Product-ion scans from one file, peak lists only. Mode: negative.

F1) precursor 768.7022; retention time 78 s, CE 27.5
- 5-30%: 98.335,128.960
- 30-100%: 112.986

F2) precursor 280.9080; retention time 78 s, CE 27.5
- 0-5%: 69.024
- 5-30%: 128.960
- 30-100%: 112.986

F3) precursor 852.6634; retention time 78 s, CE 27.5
- 5-30%: 98.336
- 30-100%: 112.986,69.027

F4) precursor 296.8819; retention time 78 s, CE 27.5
- 0-5%: 183.012
- 30-100%: 128.960

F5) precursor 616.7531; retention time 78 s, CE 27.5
- 30-100%: 112.986,128.960,68.998

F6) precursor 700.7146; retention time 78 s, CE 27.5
- 5-30%: 69.189
- 30-100%: 112.986,128.960

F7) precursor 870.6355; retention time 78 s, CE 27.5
- 30-100%: 112.986,128.959

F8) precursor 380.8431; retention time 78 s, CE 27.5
- 30-100%: 128.960

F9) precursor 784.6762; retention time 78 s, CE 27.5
- 30-100%: 112.986,128.960

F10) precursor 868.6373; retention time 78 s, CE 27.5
- 30-100%: 112.986,128.960

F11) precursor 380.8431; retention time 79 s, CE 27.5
- 5-30%: 297.152
- 30-100%: 128.960

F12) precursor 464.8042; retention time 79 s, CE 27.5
- 5-30%: 89.024
- 30-100%: 128.960

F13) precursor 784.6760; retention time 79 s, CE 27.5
- 30-100%: 112.986,128.960,280.908,98.335

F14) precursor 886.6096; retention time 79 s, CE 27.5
- 30-100%: 128.959

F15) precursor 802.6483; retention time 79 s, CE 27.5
- 30-100%: 128.960,98.335

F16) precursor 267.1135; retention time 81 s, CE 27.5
- 30-100%: 267.114,252.090

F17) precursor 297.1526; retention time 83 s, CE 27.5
- 5-30%: 128.960,183.012
- 30-100%: 297.153

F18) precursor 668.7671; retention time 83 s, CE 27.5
- 30-100%: 112.986,68.990

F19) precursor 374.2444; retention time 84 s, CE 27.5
- 0-5%: 374.344,374.145
- 30-100%: 374.244

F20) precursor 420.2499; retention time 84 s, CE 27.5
- 30-100%: 374.245

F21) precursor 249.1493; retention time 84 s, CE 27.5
- 30-100%: 249.149,112.986

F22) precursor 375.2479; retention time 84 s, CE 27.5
- 30-100%: 375.248

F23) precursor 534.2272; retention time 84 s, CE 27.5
- 5-30%: 112.986
- 30-100%: 115.921,158.975

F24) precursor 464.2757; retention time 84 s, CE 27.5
- 5-30%: 68.902
- 30-100%: 89.024,128.960

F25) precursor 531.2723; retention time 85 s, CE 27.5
- 30-100%: 303.233,69.063

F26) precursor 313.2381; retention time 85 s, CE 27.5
- 30-100%: 313.236,91.022,68.978

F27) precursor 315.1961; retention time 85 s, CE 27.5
- 30-100%: 315.195

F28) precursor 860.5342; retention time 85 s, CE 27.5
- 30-100%: 485.282

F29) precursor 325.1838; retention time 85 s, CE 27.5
- 0-5%: 183.012
- 30-100%: 325.184

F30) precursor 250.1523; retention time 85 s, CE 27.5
- 30-100%: 68.940
